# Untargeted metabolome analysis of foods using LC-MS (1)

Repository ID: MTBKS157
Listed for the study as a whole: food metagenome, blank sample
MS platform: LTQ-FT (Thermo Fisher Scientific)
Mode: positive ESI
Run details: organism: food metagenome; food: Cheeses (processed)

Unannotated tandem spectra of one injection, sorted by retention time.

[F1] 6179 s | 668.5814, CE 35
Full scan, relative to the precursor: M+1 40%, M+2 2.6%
| m/z | rel. int. |
|---|---|
| 411.4158 | 24 |
| 439.4678 | 64 |
| 440.5260 | 25 |
| 457.1289 | 13 |
| 467.5106 | 100 |
| 468.5100 | 49 |
| 484.8782 | 26 |
| 485.4892 | 18 |
| 495.5406 | 29 |
| 496.5998 | 12 |

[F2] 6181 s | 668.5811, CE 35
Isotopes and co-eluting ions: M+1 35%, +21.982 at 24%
| m/z | rel. int. |
|---|---|
| 411.4319 | 19 |
| 439.4569 | 59 |
| 457.1450 | 16 |
| 458.1244 | 10 |
| 467.5040 | 100 |
| 468.5551 | 44 |
| 485.1219 | 42 |
| 486.1050 | 15 |
| 495.4696 | 24 |
| 496.4626 | 11 |

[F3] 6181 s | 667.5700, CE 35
| m/z | rel. int. |
|---|---|
| 411.4631 | 30 |
| 429.0303 | 7 |
| 439.4468 | 100 |
| 457.2710 | 26 |
| 485.1008 | 65 |
| 495.4617 | 41 |
| 513.3310 | 7 |
| 569.4244 | 8 |
| 648.6812 | 8 |
| 649.6897 | 7 |

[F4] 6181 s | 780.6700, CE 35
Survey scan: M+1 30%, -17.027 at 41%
| m/z | rel. int. |
|---|---|
| 385.3940 | 51 |
| 456.5521 | 52 |
| 467.5279 | 52 |
| 481.2888 | 100 |
| 507.3923 | 51 |
| 535.6059 | 31 |
| 591.4830 | 33 |
| 691.3212 | 38 |
| 762.8549 | 78 |
| 763.5590 | 47 |

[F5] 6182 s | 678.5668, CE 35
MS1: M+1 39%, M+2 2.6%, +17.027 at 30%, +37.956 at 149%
| m/z | rel. int. |
|---|---|
| 259.1995 | 32 |
| 381.3937 | 28 |
| 418.0062 | 31 |
| 561.4284 | 26 |
| 578.5748 | 23 |
| 590.7701 | 24 |
| 629.0167 | 96 |
| 643.3687 | 38 |
| 659.9432 | 86 |
| 661.3074 | 100 |

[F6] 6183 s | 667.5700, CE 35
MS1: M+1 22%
| m/z | rel. int. |
|---|---|
| 411.4070 | 15 |
| 439.4948 | 70 |
| 457.2069 | 20 |
| 467.4760 | 100 |
| 484.4553 | 3 |
| 485.2476 | 33 |
| 495.5856 | 14 |
| 513.4210 | 4 |
| 569.4948 | 4 |
| 649.7491 | 2 |

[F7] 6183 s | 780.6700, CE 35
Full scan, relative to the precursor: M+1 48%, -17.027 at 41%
| m/z | rel. int. |
|---|---|
| 367.3392 | 35 |
| 467.2470 | 78 |
| 507.4515 | 49 |
| 509.5820 | 40 |
| 535.7319 | 63 |
| 591.5972 | 36 |
| 633.7756 | 38 |
| 639.7186 | 38 |
| 691.6487 | 89 |
| 763.3549 | 100 |

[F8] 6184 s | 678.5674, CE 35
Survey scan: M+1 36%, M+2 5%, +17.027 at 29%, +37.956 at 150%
| m/z | rel. int. |
|---|---|
| 295.0059 | 14 |
| 419.2336 | 19 |
| 435.4908 | 9 |
| 505.6583 | 12 |
| 534.9903 | 9 |
| 589.5228 | 16 |
| 647.5079 | 20 |
| 660.4038 | 26 |
| 661.3080 | 100 |
| 678.5620 | 10 |

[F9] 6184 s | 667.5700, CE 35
| m/z | rel. int. |
|---|---|
| 411.4136 | 10 |
| 428.9482 | 3 |
| 439.5155 | 65 |
| 457.1033 | 19 |
| 467.4879 | 100 |
| 484.6649 | 7 |
| 485.2974 | 28 |
| 495.5840 | 11 |
| 512.9315 | 3 |
| 569.4171 | 3 |

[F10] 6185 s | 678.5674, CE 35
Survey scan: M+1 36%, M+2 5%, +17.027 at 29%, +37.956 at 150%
| m/z | rel. int. |
|---|---|
| 381.3871 | 49 |
| 383.4404 | 76 |
| 407.4847 | 51 |
| 409.3903 | 40 |
| 435.4321 | 12 |
| 437.3823 | 5 |
| 547.4758 | 15 |
| 575.5211 | 100 |
| 645.7696 | 5 |
| 663.3402 | 25 |

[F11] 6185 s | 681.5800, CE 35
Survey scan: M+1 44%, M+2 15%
| m/z | rel. int. |
|---|---|
| 355.3829 | 36 |
| 381.3699 | 69 |
| 383.3690 | 100 |
| 384.4741 | 40 |
| 407.3303 | 44 |
| 409.4548 | 41 |
| 523.7042 | 31 |
| 575.4799 | 91 |
| 576.5714 | 86 |
| 663.5124 | 38 |

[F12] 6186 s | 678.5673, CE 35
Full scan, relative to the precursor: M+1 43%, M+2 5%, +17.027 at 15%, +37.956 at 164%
| m/z | rel. int. |
|---|---|
| 421.0876 | 12 |
| 438.8715 | 10 |
| 474.3577 | 11 |
| 589.2440 | 18 |
| 590.1483 | 10 |
| 590.8073 | 15 |
| 622.2106 | 14 |
| 629.3109 | 16 |
| 660.0793 | 20 |
| 661.2606 | 100 |

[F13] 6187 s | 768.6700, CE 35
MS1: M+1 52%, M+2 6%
| m/z | rel. int. |
|---|---|
| 439.2346 | 100 |
| 467.5260 | 83 |
| 512.6256 | 71 |
| 521.4449 | 46 |
| 549.7403 | 69 |
| 571.4577 | 53 |
| 576.3734 | 45 |
| 700.7791 | 83 |
| 701.7529 | 54 |
| 751.3939 | 60 |

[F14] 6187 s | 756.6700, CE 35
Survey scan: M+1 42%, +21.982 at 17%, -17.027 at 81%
| m/z | rel. int. |
|---|---|
| 319.2741 | 30 |
| 445.4003 | 22 |
| 472.5526 | 27 |
| 492.8342 | 36 |
| 500.6022 | 53 |
| 585.1878 | 24 |
| 601.3594 | 30 |
| 627.5343 | 56 |
| 710.7917 | 41 |
| 738.7022 | 100 |

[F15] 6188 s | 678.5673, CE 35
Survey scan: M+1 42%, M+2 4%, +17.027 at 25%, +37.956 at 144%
| m/z | rel. int. |
|---|---|
| 263.0712 | 5 |
| 381.3687 | 61 |
| 383.4232 | 66 |
| 407.3886 | 38 |
| 409.3425 | 30 |
| 435.4597 | 6 |
| 547.5351 | 17 |
| 575.5036 | 100 |
| 662.8358 | 13 |
| 663.6140 | 17 |

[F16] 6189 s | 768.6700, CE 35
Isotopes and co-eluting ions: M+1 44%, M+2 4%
| m/z | rel. int. |
|---|---|
| 481.6954 | 94 |
| 503.5833 | 54 |
| 510.1324 | 58 |
| 551.0601 | 61 |
| 565.6857 | 69 |
| 605.3588 | 52 |
| 627.7509 | 66 |
| 638.7840 | 52 |
| 649.5991 | 67 |
| 722.3163 | 100 |

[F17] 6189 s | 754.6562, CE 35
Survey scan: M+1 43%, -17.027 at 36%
| m/z | rel. int. |
|---|---|
| 425.4854 | 100 |
| 439.4125 | 32 |
| 451.4476 | 28 |
| 453.2211 | 27 |
| 550.6347 | 32 |
| 553.4856 | 28 |
| 641.5778 | 26 |
| 707.5908 | 75 |
| 710.9404 | 33 |
| 739.7612 | 29 |

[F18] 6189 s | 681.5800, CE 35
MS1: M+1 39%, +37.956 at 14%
| m/z | rel. int. |
|---|---|
| 355.2664 | 40 |
| 381.3923 | 21 |
| 382.2661 | 13 |
| 383.3752 | 53 |
| 384.3446 | 23 |
| 407.3972 | 20 |
| 409.3352 | 13 |
| 523.4696 | 100 |
| 575.4897 | 25 |
| 576.4208 | 58 |

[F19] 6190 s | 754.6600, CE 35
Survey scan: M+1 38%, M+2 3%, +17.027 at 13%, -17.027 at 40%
| m/z | rel. int. |
|---|---|
| 411.6895 | 17 |
| 413.7673 | 35 |
| 415.2317 | 40 |
| 550.2100 | 25 |
| 607.8342 | 40 |
| 643.2161 | 55 |
| 656.5976 | 100 |
| 662.7481 | 46 |
| 694.6674 | 19 |
| 736.7501 | 60 |

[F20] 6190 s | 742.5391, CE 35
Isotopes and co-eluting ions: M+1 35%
| m/z | rel. int. |
|---|---|
| 439.3922 | 2 |
| 601.5043 | 12 |
| 602.6097 | 100 |
| 625.5248 | 2 |
| 726.0079 | 3 |

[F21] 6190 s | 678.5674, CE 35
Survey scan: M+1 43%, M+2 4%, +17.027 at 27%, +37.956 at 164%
| m/z | rel. int. |
|---|---|
| 381.3699 | 40 |
| 383.3981 | 80 |
| 407.3842 | 48 |
| 409.4100 | 44 |
| 435.3767 | 8 |
| 437.4305 | 6 |
| 547.6077 | 20 |
| 575.6161 | 100 |
| 662.4869 | 7 |
| 663.5248 | 23 |

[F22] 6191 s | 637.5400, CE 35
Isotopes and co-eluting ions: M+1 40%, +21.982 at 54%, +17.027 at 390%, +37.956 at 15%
| m/z | rel. int. |
|---|---|
| 355.3612 | 84 |
| 381.4368 | 21 |
| 383.4457 | 31 |
| 409.4556 | 58 |
| 491.5373 | 6 |
| 521.5930 | 7 |
| 549.5165 | 100 |
| 581.4086 | 6 |
| 618.6902 | 77 |
| 619.6863 | 35 |

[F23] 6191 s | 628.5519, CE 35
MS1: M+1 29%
| m/z | rel. int. |
|---|---|
| 327.3255 | 11 |
| 355.3618 | 62 |
| 383.4158 | 54 |
| 411.3488 | 6 |
| 523.4881 | 100 |
| 609.8012 | 4 |
| 611.0970 | 13 |

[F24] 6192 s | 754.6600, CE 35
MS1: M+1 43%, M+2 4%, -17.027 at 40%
| m/z | rel. int. |
|---|---|
| 438.8171 | 69 |
| 453.5378 | 100 |
| 481.5060 | 57 |
| 503.5297 | 49 |
| 549.8077 | 57 |
| 591.4780 | 41 |
| 605.6097 | 47 |
| 607.3837 | 44 |
| 625.4691 | 56 |
| 628.1022 | 67 |

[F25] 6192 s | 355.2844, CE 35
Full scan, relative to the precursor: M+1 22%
| m/z | rel. int. |
|---|---|
| 108.8620 | 10 |
| 123.0100 | 11 |
| 127.0556 | 3 |
| 136.9835 | 12 |
| 155.0621 | 5 |
| 182.9938 | 4 |
| 193.0036 | 6 |
| 211.0845 | 100 |
| 336.9197 | 3 |
| 337.8188 | 4 |

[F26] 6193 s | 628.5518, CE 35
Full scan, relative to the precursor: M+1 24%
| m/z | rel. int. |
|---|---|
| 327.3787 | 15 |
| 355.3642 | 68 |
| 375.3239 | 3 |
| 383.3412 | 47 |
| 411.4818 | 7 |
| 523.5658 | 100 |
| 609.6829 | 5 |
| 610.4990 | 2 |
| 611.2664 | 15 |

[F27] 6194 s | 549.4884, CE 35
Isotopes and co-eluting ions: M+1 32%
| m/z | rel. int. |
|---|---|
| 193.2339 | 16 |
| 211.0976 | 83 |
| 221.2003 | 15 |
| 247.2362 | 53 |
| 285.2476 | 100 |
| 293.3071 | 18 |
| 313.3264 | 61 |
| 461.4595 | 25 |
| 475.5456 | 39 |
| 531.4082 | 16 |

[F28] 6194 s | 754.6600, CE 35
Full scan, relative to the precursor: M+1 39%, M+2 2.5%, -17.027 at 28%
| m/z | rel. int. |
|---|---|
| 411.8107 | 45 |
| 416.3234 | 36 |
| 471.5021 | 45 |
| 510.4808 | 26 |
| 591.5294 | 24 |
| 593.7448 | 26 |
| 607.5798 | 56 |
| 642.4948 | 29 |
| 662.0889 | 63 |
| 736.6228 | 100 |

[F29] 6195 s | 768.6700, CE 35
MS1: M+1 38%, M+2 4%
| m/z | rel. int. |
|---|---|
| 437.4189 | 48 |
| 439.5359 | 73 |
| 467.5168 | 68 |
| 481.2703 | 41 |
| 509.4214 | 73 |
| 620.4355 | 38 |
| 627.6322 | 100 |
| 677.3576 | 46 |
| 706.7767 | 46 |
| 719.7220 | 79 |

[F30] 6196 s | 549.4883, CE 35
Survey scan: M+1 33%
| m/z | rel. int. |
|---|---|
| 193.0117 | 7 |
| 211.0831 | 43 |
| 219.2054 | 10 |
| 237.1975 | 33 |
| 238.8958 | 10 |
| 247.2428 | 24 |
| 265.3261 | 100 |
| 285.3457 | 23 |
| 447.3904 | 6 |
| 475.5416 | 31 |

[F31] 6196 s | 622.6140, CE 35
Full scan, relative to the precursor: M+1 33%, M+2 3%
| m/z | rel. int. |
|---|---|
| 268.8677 | 5 |
| 343.1905 | 7 |
| 411.3267 | 4 |
| 421.0630 | 7 |
| 456.3843 | 2 |
| 463.4362 | 4 |
| 481.3613 | 4 |
| 534.4006 | 5 |
| 604.5891 | 100 |

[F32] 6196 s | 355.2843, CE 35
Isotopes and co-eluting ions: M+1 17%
| m/z | rel. int. |
|---|---|
| 109.0221 | 14 |
| 111.0497 | 10 |
| 123.0024 | 15 |
| 137.0751 | 12 |
| 183.0824 | 10 |
| 193.0207 | 5 |
| 210.9925 | 100 |
| 266.9944 | 10 |
| 285.2353 | 3 |
| 337.2231 | 12 |

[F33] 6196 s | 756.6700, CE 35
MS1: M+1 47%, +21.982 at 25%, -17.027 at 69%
| m/z | rel. int. |
|---|---|
| 425.4553 | 100 |
| 437.4836 | 40 |
| 475.4901 | 33 |
| 549.4257 | 47 |
| 551.6171 | 35 |
| 565.8415 | 29 |
| 601.7797 | 34 |
| 615.5015 | 69 |
| 722.9305 | 44 |
| 738.4822 | 34 |

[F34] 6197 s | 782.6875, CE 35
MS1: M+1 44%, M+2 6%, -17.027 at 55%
| m/z | rel. int. |
|---|---|
| 300.0639 | 74 |
| 305.2597 | 95 |
| 478.4706 | 69 |
| 495.8165 | 71 |
| 516.5875 | 67 |
| 602.9238 | 100 |
| 611.5804 | 81 |
| 617.6682 | 84 |
| 651.4800 | 61 |
| 741.0181 | 62 |

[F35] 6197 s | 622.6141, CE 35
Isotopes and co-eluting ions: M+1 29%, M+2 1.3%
| m/z | rel. int. |
|---|---|
| 369.3799 | 3 |
| 376.9415 | 3 |
| 463.3993 | 4 |
| 490.8310 | 3 |
| 491.5300 | 6 |
| 535.4933 | 5 |
| 591.2173 | 4 |
| 603.9703 | 13 |
| 604.7025 | 100 |
| 605.4312 | 5 |

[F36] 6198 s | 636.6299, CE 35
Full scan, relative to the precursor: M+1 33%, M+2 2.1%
| m/z | rel. int. |
|---|---|
| 591.1479 | 2 |
| 600.8354 | 2 |
| 605.4022 | 2 |
| 618.6396 | 100 |
| 619.5528 | 4 |

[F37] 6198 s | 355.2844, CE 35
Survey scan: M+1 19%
| m/z | rel. int. |
|---|---|
| 108.9733 | 14 |
| 110.9375 | 5 |
| 122.9491 | 15 |
| 137.1064 | 13 |
| 183.1302 | 7 |
| 192.9439 | 7 |
| 211.0111 | 100 |
| 267.1912 | 3 |
| 336.4185 | 4 |
| 337.2328 | 7 |

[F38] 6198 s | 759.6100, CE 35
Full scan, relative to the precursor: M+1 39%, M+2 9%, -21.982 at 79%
| m/z | rel. int. |
|---|---|
| 321.2970 | 45 |
| 475.4471 | 100 |
| 477.3685 | 34 |
| 503.4329 | 97 |
| 531.5723 | 27 |
| 587.6107 | 27 |
| 589.6176 | 23 |
| 615.5317 | 39 |
| 627.5809 | 36 |
| 643.6480 | 58 |

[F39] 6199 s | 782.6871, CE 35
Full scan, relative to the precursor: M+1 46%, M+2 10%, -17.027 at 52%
| m/z | rel. int. |
|---|---|
| 451.4092 | 55 |
| 482.5895 | 40 |
| 491.4973 | 71 |
| 523.5754 | 43 |
| 597.6487 | 45 |
| 733.6456 | 100 |
| 737.2139 | 39 |
| 748.6673 | 31 |
| 764.0484 | 67 |
| 765.2112 | 71 |

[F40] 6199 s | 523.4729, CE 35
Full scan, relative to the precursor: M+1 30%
| m/z | rel. int. |
|---|---|
| 211.0855 | 100 |
| 239.0625 | 84 |
| 267.2289 | 15 |
| 357.0186 | 20 |
| 426.5029 | 9 |
| 463.4621 | 13 |
| 491.3867 | 9 |
| 493.8071 | 12 |
| 495.9745 | 12 |
| 505.3559 | 20 |

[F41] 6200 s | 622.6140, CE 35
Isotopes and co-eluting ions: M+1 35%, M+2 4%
| m/z | rel. int. |
|---|---|
| 357.1365 | 3 |
| 463.3572 | 5 |
| 491.4313 | 8 |
| 505.5159 | 4 |
| 548.3073 | 3 |
| 572.7674 | 4 |
| 573.4398 | 5 |
| 586.4697 | 4 |
| 603.7128 | 9 |
| 604.5427 | 100 |

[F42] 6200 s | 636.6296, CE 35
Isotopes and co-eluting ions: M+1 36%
| m/z | rel. int. |
|---|---|
| 318.7908 | 5 |
| 466.5544 | 5 |
| 478.5592 | 4 |
| 547.4140 | 3 |
| 555.4470 | 3 |
| 559.6177 | 3 |
| 562.5360 | 3 |
| 600.2560 | 4 |
| 601.0630 | 4 |
| 618.7305 | 100 |

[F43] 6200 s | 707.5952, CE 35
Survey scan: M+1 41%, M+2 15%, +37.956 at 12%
| m/z | rel. int. |
|---|---|
| 355.3895 | 71 |
| 381.4197 | 31 |
| 407.3556 | 33 |
| 409.3718 | 96 |
| 549.5580 | 96 |
| 573.5253 | 38 |
| 601.6403 | 67 |
| 602.7115 | 36 |
| 689.4963 | 100 |
| 690.5807 | 54 |

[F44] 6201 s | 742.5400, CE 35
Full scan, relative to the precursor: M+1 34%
| m/z | rel. int. |
|---|---|
| 485.7516 | 5 |
| 495.5969 | 2 |
| 550.4648 | 5 |
| 579.6341 | 2 |
| 601.6390 | 100 |
| 682.4189 | 2 |

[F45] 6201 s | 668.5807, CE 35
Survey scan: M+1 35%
| m/z | rel. int. |
|---|---|
| 411.3640 | 27 |
| 412.4711 | 14 |
| 429.0725 | 11 |
| 430.1159 | 7 |
| 468.6959 | 2 |
| 495.5363 | 100 |
| 513.1423 | 40 |
| 514.1781 | 32 |

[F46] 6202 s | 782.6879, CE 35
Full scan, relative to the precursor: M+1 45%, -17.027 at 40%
| m/z | rel. int. |
|---|---|
| 495.3323 | 56 |
| 509.5271 | 89 |
| 523.3872 | 100 |
| 547.3307 | 82 |
| 583.3083 | 47 |
| 621.2780 | 63 |
| 622.7485 | 58 |
| 637.4431 | 60 |
| 733.7258 | 57 |
| 765.3501 | 51 |

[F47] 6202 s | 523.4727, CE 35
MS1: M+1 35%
| m/z | rel. int. |
|---|---|
| 179.0140 | 20 |
| 182.9123 | 34 |
| 211.0840 | 73 |
| 221.0257 | 27 |
| 239.2367 | 100 |
| 267.7051 | 22 |
| 406.4686 | 18 |
| 453.2043 | 21 |
| 505.3484 | 37 |
| 506.3347 | 21 |

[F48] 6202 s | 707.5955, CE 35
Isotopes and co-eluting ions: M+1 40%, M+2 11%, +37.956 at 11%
| m/z | rel. int. |
|---|---|
| 355.3027 | 89 |
| 383.3631 | 29 |
| 407.3439 | 40 |
| 409.4210 | 87 |
| 549.5823 | 100 |
| 601.5986 | 65 |
| 602.6491 | 29 |
| 637.5574 | 43 |
| 689.6757 | 97 |
| 690.6297 | 34 |

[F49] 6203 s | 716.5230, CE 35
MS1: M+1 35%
| m/z | rel. int. |
|---|---|
| 575.4789 | 100 |
| 699.4892 | 7 |

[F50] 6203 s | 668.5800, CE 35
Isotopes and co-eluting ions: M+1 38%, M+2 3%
| m/z | rel. int. |
|---|---|
| 411.4036 | 33 |
| 412.4544 | 10 |
| 429.1133 | 8 |
| 430.1691 | 3 |
| 495.5027 | 100 |
| 496.5399 | 38 |
| 512.5262 | 6 |
| 513.2164 | 35 |
| 514.2726 | 12 |
| 535.6099 | 3 |

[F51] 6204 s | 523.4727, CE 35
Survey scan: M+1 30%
| m/z | rel. int. |
|---|---|
| 151.1366 | 8 |
| 183.1231 | 14 |
| 193.0272 | 10 |
| 210.9302 | 100 |
| 221.1376 | 12 |
| 239.1021 | 85 |
| 266.9740 | 10 |
| 295.1982 | 14 |
| 327.2905 | 8 |
| 487.2148 | 8 |

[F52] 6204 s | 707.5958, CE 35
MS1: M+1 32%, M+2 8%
| m/z | rel. int. |
|---|---|
| 355.3688 | 54 |
| 407.3226 | 31 |
| 409.4211 | 65 |
| 549.5082 | 72 |
| 573.5318 | 27 |
| 601.5244 | 66 |
| 602.6008 | 27 |
| 671.5286 | 29 |
| 689.5578 | 100 |
| 690.6694 | 34 |

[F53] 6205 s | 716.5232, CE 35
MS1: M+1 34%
| m/z | rel. int. |
|---|---|
| 566.6450 | 3 |
| 574.5989 | 6 |
| 575.5303 | 100 |
| 698.9128 | 3 |
| 699.5347 | 7 |

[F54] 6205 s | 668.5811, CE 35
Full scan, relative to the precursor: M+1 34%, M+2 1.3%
| m/z | rel. int. |
|---|---|
| 411.4370 | 33 |
| 428.7412 | 4 |
| 429.4779 | 6 |
| 495.4943 | 100 |
| 496.5089 | 60 |
| 511.9580 | 3 |
| 513.1556 | 41 |
| 514.1819 | 19 |

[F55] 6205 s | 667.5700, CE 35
| m/z | rel. int. |
|---|---|
| 411.4600 | 25 |
| 429.0927 | 11 |
| 495.4891 | 100 |
| 512.4366 | 5 |
| 513.2712 | 29 |

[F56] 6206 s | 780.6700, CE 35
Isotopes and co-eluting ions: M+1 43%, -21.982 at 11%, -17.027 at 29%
| m/z | rel. int. |
|---|---|
| 264.2574 | 70 |
| 375.4642 | 59 |
| 523.4080 | 45 |
| 552.1693 | 45 |
| 563.8167 | 100 |
| 566.5959 | 86 |
| 582.3569 | 48 |
| 600.4412 | 85 |
| 716.9158 | 67 |
| 737.4860 | 55 |

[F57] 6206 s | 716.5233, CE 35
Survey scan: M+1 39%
| m/z | rel. int. |
|---|---|
| 575.5978 | 100 |
| 699.2515 | 7 |

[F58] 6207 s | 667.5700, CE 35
| m/z | rel. int. |
|---|---|
| 411.4790 | 34 |
| 429.2383 | 7 |
| 495.5189 | 100 |
| 513.0746 | 37 |

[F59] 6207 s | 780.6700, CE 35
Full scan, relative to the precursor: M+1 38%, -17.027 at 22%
| m/z | rel. int. |
|---|---|
| 331.3488 | 74 |
| 523.3408 | 92 |
| 608.6121 | 60 |
| 609.7407 | 100 |
| 618.7620 | 46 |
| 704.5090 | 43 |
| 720.6287 | 44 |
| 735.7587 | 52 |
| 762.8129 | 81 |
| 763.5989 | 42 |

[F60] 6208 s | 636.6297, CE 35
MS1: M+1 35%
| m/z | rel. int. |
|---|---|
| 299.1257 | 3 |
| 457.1942 | 3 |
| 491.4462 | 3 |
| 492.5042 | 2 |
| 547.7350 | 3 |
| 564.4133 | 3 |
| 600.3189 | 7 |
| 605.2029 | 3 |
| 618.6827 | 100 |
| 619.6230 | 5 |

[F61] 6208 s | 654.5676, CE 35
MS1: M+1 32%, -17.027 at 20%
| m/z | rel. int. |
|---|---|
| 355.2241 | 41 |
| 356.3057 | 47 |
| 381.4446 | 8 |
| 382.3582 | 14 |
| 384.4183 | 14 |
| 409.2974 | 24 |
| 410.3755 | 26 |
| 549.5181 | 20 |
| 550.5028 | 100 |
| 638.5586 | 16 |

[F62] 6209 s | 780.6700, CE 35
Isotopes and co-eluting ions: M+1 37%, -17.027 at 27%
| m/z | rel. int. |
|---|---|
| 437.0298 | 45 |
| 467.3619 | 100 |
| 603.6315 | 35 |
| 608.7084 | 25 |
| 619.3408 | 84 |
| 716.3793 | 35 |
| 720.5486 | 26 |
| 731.3365 | 67 |
| 763.0032 | 62 |
| 779.0858 | 47 |

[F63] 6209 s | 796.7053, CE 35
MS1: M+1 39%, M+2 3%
| m/z | rel. int. |
|---|---|
| 467.3935 | 100 |
| 468.5216 | 54 |
| 565.5529 | 47 |
| 575.8044 | 48 |
| 616.5259 | 43 |
| 633.9901 | 43 |
| 675.5959 | 37 |
| 694.5784 | 51 |
| 707.4070 | 47 |
| 750.4202 | 50 |

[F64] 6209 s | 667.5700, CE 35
| m/z | rel. int. |
|---|---|
| 410.6849 | 3 |
| 429.1487 | 9 |
| 495.4841 | 100 |
| 512.9340 | 32 |
| 513.5987 | 8 |
| 607.6259 | 4 |
| 608.3706 | 2 |
| 635.9097 | 2 |
| 649.7201 | 2 |

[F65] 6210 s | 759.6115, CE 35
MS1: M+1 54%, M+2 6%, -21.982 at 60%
| m/z | rel. int. |
|---|---|
| 321.3146 | 52 |
| 475.4526 | 100 |
| 477.5159 | 63 |
| 503.4940 | 100 |
| 531.5665 | 37 |
| 559.4013 | 42 |
| 571.6254 | 29 |
| 587.5573 | 59 |
| 643.0371 | 30 |
| 643.7227 | 68 |

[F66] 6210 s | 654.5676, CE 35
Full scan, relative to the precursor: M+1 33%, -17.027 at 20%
| m/z | rel. int. |
|---|---|
| 355.3206 | 92 |
| 356.3857 | 46 |
| 381.3476 | 20 |
| 383.3469 | 31 |
| 409.4155 | 39 |
| 410.3367 | 32 |
| 549.4865 | 57 |
| 550.5930 | 100 |
| 637.4662 | 21 |
| 638.4935 | 19 |

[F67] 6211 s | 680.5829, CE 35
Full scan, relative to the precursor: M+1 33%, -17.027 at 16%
| m/z | rel. int. |
|---|---|
| 381.3514 | 57 |
| 383.2966 | 89 |
| 407.4461 | 40 |
| 409.4196 | 35 |
| 435.4594 | 6 |
| 547.4617 | 13 |
| 575.4966 | 100 |
| 645.4164 | 6 |
| 662.8139 | 5 |
| 663.6005 | 19 |

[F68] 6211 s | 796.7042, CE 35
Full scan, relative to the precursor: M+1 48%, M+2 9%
| m/z | rel. int. |
|---|---|
| 465.4037 | 52 |
| 467.3987 | 67 |
| 468.3994 | 38 |
| 482.3984 | 42 |
| 593.7333 | 53 |
| 615.8119 | 38 |
| 617.7459 | 45 |
| 747.2065 | 100 |
| 764.6157 | 42 |
| 769.8454 | 45 |

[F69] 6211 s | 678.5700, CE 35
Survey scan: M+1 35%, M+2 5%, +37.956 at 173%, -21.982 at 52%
| m/z | rel. int. |
|---|---|
| 516.9155 | 22 |
| 522.3830 | 30 |
| 537.5958 | 33 |
| 590.4136 | 72 |
| 593.4619 | 22 |
| 622.5170 | 31 |
| 623.9498 | 31 |
| 659.9431 | 85 |
| 661.0123 | 100 |
| 661.6672 | 27 |

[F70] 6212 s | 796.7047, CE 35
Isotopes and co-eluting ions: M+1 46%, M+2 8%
| m/z | rel. int. |
|---|---|
| 465.2763 | 37 |
| 466.7225 | 34 |
| 467.5627 | 100 |
| 468.5619 | 29 |
| 493.4034 | 57 |
| 537.5181 | 30 |
| 575.4994 | 57 |
| 592.5716 | 48 |
| 593.5874 | 24 |
| 747.5381 | 42 |

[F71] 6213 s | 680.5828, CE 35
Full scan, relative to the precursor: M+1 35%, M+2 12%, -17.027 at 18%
| m/z | rel. int. |
|---|---|
| 381.3321 | 44 |
| 383.4252 | 67 |
| 407.3887 | 52 |
| 409.3674 | 33 |
| 435.4002 | 7 |
| 547.6246 | 18 |
| 575.6333 | 100 |
| 645.6935 | 4 |
| 662.3820 | 5 |
| 663.4340 | 26 |

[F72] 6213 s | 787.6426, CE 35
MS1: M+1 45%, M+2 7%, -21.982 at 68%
| m/z | rel. int. |
|---|---|
| 321.2146 | 39 |
| 504.5510 | 24 |
| 505.5487 | 35 |
| 530.6340 | 45 |
| 531.5101 | 100 |
| 559.4949 | 56 |
| 587.5352 | 40 |
| 614.5807 | 22 |
| 615.5776 | 99 |
| 642.5847 | 18 |

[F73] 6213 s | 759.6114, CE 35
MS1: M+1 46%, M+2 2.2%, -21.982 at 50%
| m/z | rel. int. |
|---|---|
| 321.2140 | 25 |
| 475.4270 | 89 |
| 477.5675 | 59 |
| 502.9077 | 34 |
| 503.6536 | 100 |
| 531.4911 | 53 |
| 587.5978 | 75 |
| 605.6580 | 32 |
| 615.7046 | 34 |
| 643.5781 | 71 |

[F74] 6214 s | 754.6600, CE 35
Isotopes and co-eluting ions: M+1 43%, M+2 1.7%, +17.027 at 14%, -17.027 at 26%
| m/z | rel. int. |
|---|---|
| 453.5314 | 90 |
| 481.5851 | 91 |
| 551.5990 | 94 |
| 591.6754 | 62 |
| 607.7383 | 51 |
| 625.6918 | 100 |
| 646.5683 | 82 |
| 710.5372 | 85 |
| 711.3745 | 65 |
| 736.6457 | 72 |

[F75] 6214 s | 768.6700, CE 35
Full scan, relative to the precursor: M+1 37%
| m/z | rel. int. |
|---|---|
| 439.4758 | 100 |
| 481.3921 | 26 |
| 494.5561 | 19 |
| 510.5863 | 22 |
| 549.5484 | 37 |
| 603.7104 | 21 |
| 605.6432 | 26 |
| 719.4963 | 40 |
| 737.1870 | 36 |
| 750.5068 | 23 |

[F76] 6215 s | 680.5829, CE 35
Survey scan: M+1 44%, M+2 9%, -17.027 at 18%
| m/z | rel. int. |
|---|---|
| 381.3264 | 47 |
| 383.4183 | 63 |
| 407.4203 | 49 |
| 409.4240 | 34 |
| 535.7431 | 3 |
| 547.4730 | 10 |
| 575.4814 | 100 |
| 645.6031 | 4 |
| 662.5675 | 7 |
| 663.5211 | 19 |

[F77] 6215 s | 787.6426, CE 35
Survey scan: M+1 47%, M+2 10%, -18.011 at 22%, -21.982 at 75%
| m/z | rel. int. |
|---|---|
| 321.2288 | 53 |
| 505.5098 | 22 |
| 529.5379 | 21 |
| 530.4467 | 26 |
| 531.5073 | 100 |
| 558.5053 | 22 |
| 559.6036 | 55 |
| 587.6310 | 54 |
| 614.5558 | 31 |
| 615.5319 | 81 |

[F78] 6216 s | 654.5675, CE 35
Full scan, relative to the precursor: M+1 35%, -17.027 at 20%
| m/z | rel. int. |
|---|---|
| 355.3478 | 74 |
| 381.2825 | 22 |
| 383.3699 | 20 |
| 409.3809 | 37 |
| 549.5634 | 100 |
| 589.5690 | 3 |
| 636.6645 | 4 |
| 637.5173 | 14 |

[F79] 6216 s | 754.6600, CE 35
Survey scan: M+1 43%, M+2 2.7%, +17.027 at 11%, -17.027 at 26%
| m/z | rel. int. |
|---|---|
| 356.1819 | 84 |
| 435.3572 | 42 |
| 473.4667 | 51 |
| 481.5038 | 40 |
| 523.3266 | 100 |
| 567.1444 | 52 |
| 574.5705 | 49 |
| 589.7200 | 59 |
| 593.3106 | 37 |
| 603.7419 | 35 |

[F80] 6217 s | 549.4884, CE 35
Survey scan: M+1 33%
| m/z | rel. int. |
|---|---|
| 194.9654 | 8 |
| 211.1000 | 54 |
| 239.1438 | 10 |
| 265.3213 | 100 |
| 285.2809 | 37 |
| 313.3134 | 8 |
| 475.5186 | 9 |
| 500.2836 | 9 |
| 504.5024 | 10 |
| 531.4260 | 31 |

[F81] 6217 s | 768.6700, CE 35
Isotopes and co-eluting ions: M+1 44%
| m/z | rel. int. |
|---|---|
| 437.7374 | 49 |
| 439.1630 | 63 |
| 463.3794 | 29 |
| 467.3969 | 100 |
| 481.3885 | 31 |
| 521.6602 | 29 |
| 627.5180 | 74 |
| 629.6473 | 46 |
| 637.3655 | 37 |
| 716.4514 | 41 |

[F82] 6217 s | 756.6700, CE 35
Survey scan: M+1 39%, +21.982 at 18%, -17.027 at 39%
| m/z | rel. int. |
|---|---|
| 429.2369 | 48 |
| 451.6632 | 93 |
| 468.7877 | 45 |
| 494.2029 | 74 |
| 531.5043 | 46 |
| 585.6240 | 42 |
| 625.1883 | 100 |
| 707.0641 | 69 |
| 724.7070 | 64 |
| 738.8796 | 94 |

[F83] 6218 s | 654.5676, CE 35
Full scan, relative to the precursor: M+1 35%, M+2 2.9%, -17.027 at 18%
| m/z | rel. int. |
|---|---|
| 355.3638 | 83 |
| 381.4506 | 21 |
| 383.3494 | 23 |
| 409.4238 | 34 |
| 549.5005 | 100 |
| 636.7493 | 6 |
| 637.5113 | 18 |

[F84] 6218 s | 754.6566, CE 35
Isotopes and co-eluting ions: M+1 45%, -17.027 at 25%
| m/z | rel. int. |
|---|---|
| 353.2708 | 49 |
| 425.3536 | 75 |
| 467.2389 | 84 |
| 511.5532 | 44 |
| 551.6838 | 100 |
| 577.1654 | 48 |
| 579.4735 | 52 |
| 623.7012 | 53 |
| 694.7095 | 79 |
| 736.8452 | 70 |

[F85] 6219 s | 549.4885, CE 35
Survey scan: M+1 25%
| m/z | rel. int. |
|---|---|
| 211.0158 | 61 |
| 219.1469 | 16 |
| 237.1877 | 33 |
| 247.2198 | 43 |
| 285.3060 | 100 |
| 321.3419 | 53 |
| 461.5555 | 34 |
| 475.5324 | 31 |
| 482.2546 | 13 |
| 489.5994 | 13 |

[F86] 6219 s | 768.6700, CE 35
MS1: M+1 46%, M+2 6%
| m/z | rel. int. |
|---|---|
| 291.0766 | 19 |
| 383.3940 | 26 |
| 389.4675 | 22 |
| 439.4216 | 73 |
| 467.5402 | 100 |
| 493.5916 | 19 |
| 547.3261 | 19 |
| 593.4152 | 21 |
| 603.6661 | 22 |
| 719.5016 | 81 |

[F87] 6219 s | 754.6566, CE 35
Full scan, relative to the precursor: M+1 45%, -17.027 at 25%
| m/z | rel. int. |
|---|---|
| 367.2994 | 72 |
| 475.8776 | 76 |
| 482.9716 | 59 |
| 555.8002 | 100 |
| 574.6650 | 54 |
| 585.6819 | 54 |
| 598.7475 | 65 |
| 654.7732 | 53 |
| 657.8864 | 71 |
| 707.3950 | 51 |

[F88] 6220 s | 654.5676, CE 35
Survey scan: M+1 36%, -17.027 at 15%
| m/z | rel. int. |
|---|---|
| 355.3998 | 75 |
| 381.3240 | 17 |
| 383.3240 | 19 |
| 409.4468 | 44 |
| 549.4658 | 100 |
| 637.1135 | 8 |
| 637.7513 | 7 |

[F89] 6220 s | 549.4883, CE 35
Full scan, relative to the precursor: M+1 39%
| m/z | rel. int. |
|---|---|
| 211.0861 | 17 |
| 219.0751 | 16 |
| 237.1504 | 38 |
| 239.0965 | 28 |
| 247.2893 | 48 |
| 265.2336 | 100 |
| 295.3328 | 18 |
| 479.2773 | 26 |
| 513.8710 | 15 |
| 531.4139 | 24 |

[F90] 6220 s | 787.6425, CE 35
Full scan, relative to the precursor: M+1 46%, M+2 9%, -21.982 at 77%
| m/z | rel. int. |
|---|---|
| 321.3349 | 35 |
| 503.5342 | 23 |
| 505.4910 | 17 |
| 530.8130 | 33 |
| 531.5697 | 100 |
| 559.6097 | 39 |
| 587.5245 | 56 |
| 614.5717 | 16 |
| 615.6548 | 85 |
| 617.8100 | 19 |

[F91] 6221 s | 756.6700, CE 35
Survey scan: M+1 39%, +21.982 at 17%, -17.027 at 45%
| m/z | rel. int. |
|---|---|
| 425.4560 | 51 |
| 437.2052 | 51 |
| 439.5095 | 39 |
| 451.9000 | 42 |
| 465.3708 | 71 |
| 591.8497 | 47 |
| 615.5871 | 84 |
| 622.4388 | 35 |
| 693.6265 | 58 |
| 707.4719 | 100 |

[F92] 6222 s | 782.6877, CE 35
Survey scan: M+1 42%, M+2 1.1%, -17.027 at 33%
| m/z | rel. int. |
|---|---|
| 331.3648 | 98 |
| 439.5339 | 72 |
| 467.2601 | 75 |
| 468.2949 | 60 |
| 500.5591 | 75 |
| 527.5336 | 58 |
| 551.5350 | 80 |
| 620.3958 | 100 |
| 694.7230 | 61 |
| 733.7974 | 56 |

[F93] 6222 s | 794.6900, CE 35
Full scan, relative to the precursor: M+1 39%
| m/z | rel. int. |
|---|---|
| 465.3885 | 32 |
| 467.4907 | 48 |
| 489.5525 | 29 |
| 493.5591 | 27 |
| 507.4208 | 26 |
| 563.7360 | 17 |
| 591.7142 | 16 |
| 614.6085 | 12 |
| 745.6979 | 100 |
| 776.5874 | 29 |

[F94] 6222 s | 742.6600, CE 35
| m/z | rel. int. |
|---|---|
| 523.4327 | 2 |
| 601.5242 | 100 |
| 693.6219 | 2 |

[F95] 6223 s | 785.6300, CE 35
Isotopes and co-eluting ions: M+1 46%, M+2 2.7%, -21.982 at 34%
| m/z | rel. int. |
|---|---|
| 293.2337 | 14 |
| 319.3443 | 49 |
| 501.4535 | 16 |
| 503.4572 | 70 |
| 529.5629 | 100 |
| 557.5850 | 65 |
| 585.5892 | 55 |
| 613.5257 | 98 |
| 615.5363 | 29 |
| 641.6183 | 21 |

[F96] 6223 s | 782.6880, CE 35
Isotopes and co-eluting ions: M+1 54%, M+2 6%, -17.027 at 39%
| m/z | rel. int. |
|---|---|
| 468.2751 | 62 |
| 495.3783 | 100 |
| 589.5029 | 59 |
| 601.4975 | 75 |
| 624.9980 | 61 |
| 625.9870 | 60 |
| 652.3336 | 71 |
| 662.4548 | 90 |
| 666.5076 | 81 |
| 748.4483 | 71 |

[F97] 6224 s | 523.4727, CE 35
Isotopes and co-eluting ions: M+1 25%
| m/z | rel. int. |
|---|---|
| 183.0722 | 26 |
| 211.1703 | 100 |
| 239.1649 | 69 |
| 241.1549 | 9 |
| 266.7820 | 12 |
| 389.3621 | 9 |
| 455.8624 | 9 |
| 492.3555 | 20 |
| 495.4819 | 17 |
| 505.4890 | 55 |

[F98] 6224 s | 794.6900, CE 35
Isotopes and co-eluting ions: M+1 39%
| m/z | rel. int. |
|---|---|
| 278.3399 | 100 |
| 467.4877 | 29 |
| 507.5026 | 10 |
| 535.6733 | 8 |
| 591.4051 | 15 |
| 614.6315 | 82 |
| 616.7985 | 28 |
| 632.7075 | 41 |
| 745.8882 | 10 |
| 763.4547 | 12 |

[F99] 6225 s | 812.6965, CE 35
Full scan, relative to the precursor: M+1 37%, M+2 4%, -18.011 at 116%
| m/z | rel. int. |
|---|---|
| 319.2560 | 27 |
| 529.5212 | 100 |
| 530.5573 | 42 |
| 531.6332 | 57 |
| 555.4232 | 41 |
| 583.4594 | 52 |
| 611.7426 | 26 |
| 639.5793 | 38 |
| 640.6816 | 72 |
| 794.4973 | 38 |

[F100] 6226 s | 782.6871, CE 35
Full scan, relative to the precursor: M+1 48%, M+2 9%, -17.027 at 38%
| m/z | rel. int. |
|---|---|
| 313.3009 | 100 |
| 439.4503 | 76 |
| 443.4813 | 81 |
| 451.6579 | 81 |
| 454.3792 | 67 |
| 479.3816 | 58 |
| 509.5746 | 54 |
| 537.6501 | 70 |
| 666.4073 | 57 |
| 726.7703 | 61 |

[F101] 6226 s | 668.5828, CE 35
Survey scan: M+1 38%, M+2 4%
| m/z | rel. int. |
|---|---|
| 383.3715 | 87 |
| 384.3867 | 21 |
| 401.0065 | 21 |
| 402.1426 | 10 |
| 457.3595 | 14 |
| 523.5363 | 100 |
| 524.5450 | 57 |
| 541.1435 | 58 |
| 542.3853 | 20 |
| 597.4650 | 23 |

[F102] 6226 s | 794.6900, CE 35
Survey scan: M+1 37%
| m/z | rel. int. |
|---|---|
| 278.3479 | 83 |
| 467.3517 | 100 |
| 507.3870 | 70 |
| 573.5335 | 43 |
| 591.3129 | 51 |
| 614.6464 | 57 |
| 616.7669 | 58 |
| 745.5613 | 78 |
| 763.5109 | 30 |
| 776.6436 | 37 |

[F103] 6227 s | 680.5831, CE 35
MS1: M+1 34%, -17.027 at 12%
| m/z | rel. int. |
|---|---|
| 383.3632 | 100 |
| 384.3839 | 24 |
| 409.4242 | 21 |
| 437.3916 | 38 |
| 465.5323 | 22 |
| 521.4963 | 33 |
| 549.5417 | 52 |
| 576.5414 | 27 |
| 577.5685 | 20 |
| 665.4393 | 25 |

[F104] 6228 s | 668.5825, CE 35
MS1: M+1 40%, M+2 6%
| m/z | rel. int. |
|---|---|
| 383.3884 | 69 |
| 384.4301 | 20 |
| 400.9050 | 20 |
| 457.5224 | 9 |
| 523.5544 | 100 |
| 524.6321 | 61 |
| 541.1990 | 50 |
| 542.0463 | 14 |
| 597.6525 | 16 |
| 650.5854 | 12 |

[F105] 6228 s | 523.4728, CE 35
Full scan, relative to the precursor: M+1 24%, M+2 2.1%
| m/z | rel. int. |
|---|---|
| 210.9861 | 100 |
| 239.2102 | 67 |
| 249.2566 | 21 |
| 266.1095 | 9 |
| 349.3002 | 9 |
| 461.4443 | 14 |
| 465.2646 | 13 |
| 495.2261 | 10 |
| 505.2540 | 11 |
| 506.2863 | 11 |

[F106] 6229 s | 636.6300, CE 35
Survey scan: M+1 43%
| m/z | rel. int. |
|---|---|
| 453.1007 | 4 |
| 491.3670 | 5 |
| 562.2447 | 4 |
| 569.4074 | 5 |
| 576.5488 | 5 |
| 591.3899 | 7 |
| 600.6879 | 7 |
| 605.6821 | 6 |
| 618.7917 | 100 |
| 619.6163 | 10 |

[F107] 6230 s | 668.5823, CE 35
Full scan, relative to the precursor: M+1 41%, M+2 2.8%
| m/z | rel. int. |
|---|---|
| 371.2890 | 11 |
| 383.3472 | 55 |
| 384.3231 | 37 |
| 401.0593 | 10 |
| 457.4351 | 10 |
| 523.5524 | 100 |
| 524.6422 | 100 |
| 541.0881 | 39 |
| 542.1256 | 32 |
| 619.4819 | 15 |

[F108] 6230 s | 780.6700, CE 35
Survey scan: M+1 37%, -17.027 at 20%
| m/z | rel. int. |
|---|---|
| 271.2216 | 35 |
| 522.5706 | 40 |
| 538.5624 | 46 |
| 547.4256 | 39 |
| 618.4901 | 62 |
| 660.7396 | 57 |
| 720.1048 | 36 |
| 731.5109 | 38 |
| 749.5046 | 52 |
| 762.8813 | 100 |

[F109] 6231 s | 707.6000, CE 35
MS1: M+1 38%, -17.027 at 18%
| m/z | rel. int. |
|---|---|
| 355.3777 | 50 |
| 407.3375 | 55 |
| 409.3542 | 89 |
| 549.5646 | 96 |
| 573.5248 | 37 |
| 574.6773 | 54 |
| 601.4715 | 87 |
| 602.6306 | 57 |
| 689.4897 | 100 |
| 690.5223 | 64 |

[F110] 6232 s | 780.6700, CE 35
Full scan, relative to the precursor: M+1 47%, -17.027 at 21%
| m/z | rel. int. |
|---|---|
| 381.1883 | 54 |
| 441.8461 | 44 |
| 467.5591 | 100 |
| 495.4072 | 45 |
| 500.5845 | 47 |
| 524.3091 | 79 |
| 552.3723 | 98 |
| 577.5792 | 61 |
| 737.4003 | 64 |
| 763.4969 | 71 |

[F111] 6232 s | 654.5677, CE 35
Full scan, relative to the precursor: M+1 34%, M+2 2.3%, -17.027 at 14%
| m/z | rel. int. |
|---|---|
| 355.3356 | 86 |
| 356.3235 | 71 |
| 381.3585 | 33 |
| 382.3962 | 13 |
| 383.4031 | 25 |
| 409.4315 | 34 |
| 410.3859 | 25 |
| 549.5584 | 44 |
| 550.5119 | 100 |
| 637.9333 | 17 |

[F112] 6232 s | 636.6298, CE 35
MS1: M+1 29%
| m/z | rel. int. |
|---|---|
| 184.1185 | 4 |
| 421.2462 | 3 |
| 493.6564 | 4 |
| 562.5556 | 3 |
| 578.3145 | 3 |
| 587.3785 | 4 |
| 591.4364 | 14 |
| 600.7283 | 4 |
| 618.5759 | 100 |
| 619.7482 | 7 |

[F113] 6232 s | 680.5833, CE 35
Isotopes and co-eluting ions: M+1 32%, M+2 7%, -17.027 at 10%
| m/z | rel. int. |
|---|---|
| 383.3997 | 100 |
| 384.3171 | 19 |
| 409.3608 | 23 |
| 437.4509 | 36 |
| 465.3828 | 20 |
| 521.4662 | 34 |
| 549.6154 | 60 |
| 576.6032 | 19 |
| 577.5485 | 18 |
| 665.4553 | 23 |

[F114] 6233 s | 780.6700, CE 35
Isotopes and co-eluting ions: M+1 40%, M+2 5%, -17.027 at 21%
| m/z | rel. int. |
|---|---|
| 315.2386 | 46 |
| 467.7195 | 55 |
| 495.4692 | 100 |
| 498.6002 | 46 |
| 510.0308 | 37 |
| 602.8108 | 44 |
| 608.8964 | 62 |
| 700.5629 | 41 |
| 749.4572 | 74 |
| 762.7321 | 84 |

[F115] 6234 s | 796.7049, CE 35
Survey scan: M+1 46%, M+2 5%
| m/z | rel. int. |
|---|---|
| 465.3348 | 22 |
| 467.3497 | 100 |
| 491.5178 | 36 |
| 493.5751 | 27 |
| 509.5052 | 14 |
| 547.4572 | 19 |
| 575.4640 | 38 |
| 746.6188 | 28 |
| 747.6522 | 38 |
| 765.3638 | 11 |

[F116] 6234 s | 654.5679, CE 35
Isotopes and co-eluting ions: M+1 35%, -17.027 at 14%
| m/z | rel. int. |
|---|---|
| 355.2739 | 100 |
| 356.3058 | 33 |
| 381.3105 | 19 |
| 382.3647 | 15 |
| 383.3386 | 27 |
| 384.2593 | 17 |
| 409.3735 | 33 |
| 410.4877 | 20 |
| 549.5266 | 65 |
| 550.4954 | 70 |

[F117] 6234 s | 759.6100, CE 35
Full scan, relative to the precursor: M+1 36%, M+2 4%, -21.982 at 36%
| m/z | rel. int. |
|---|---|
| 321.2514 | 23 |
| 475.4854 | 60 |
| 477.4416 | 35 |
| 503.4875 | 100 |
| 531.5453 | 35 |
| 571.4630 | 28 |
| 587.7382 | 32 |
| 615.6490 | 19 |
| 627.6473 | 24 |
| 643.5507 | 85 |

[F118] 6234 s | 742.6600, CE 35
| m/z | rel. int. |
|---|---|
| 283.1171 | 2 |
| 411.8256 | 3 |
| 523.5582 | 9 |
| 601.4976 | 100 |
| 605.4260 | 3 |
| 724.9241 | 10 |
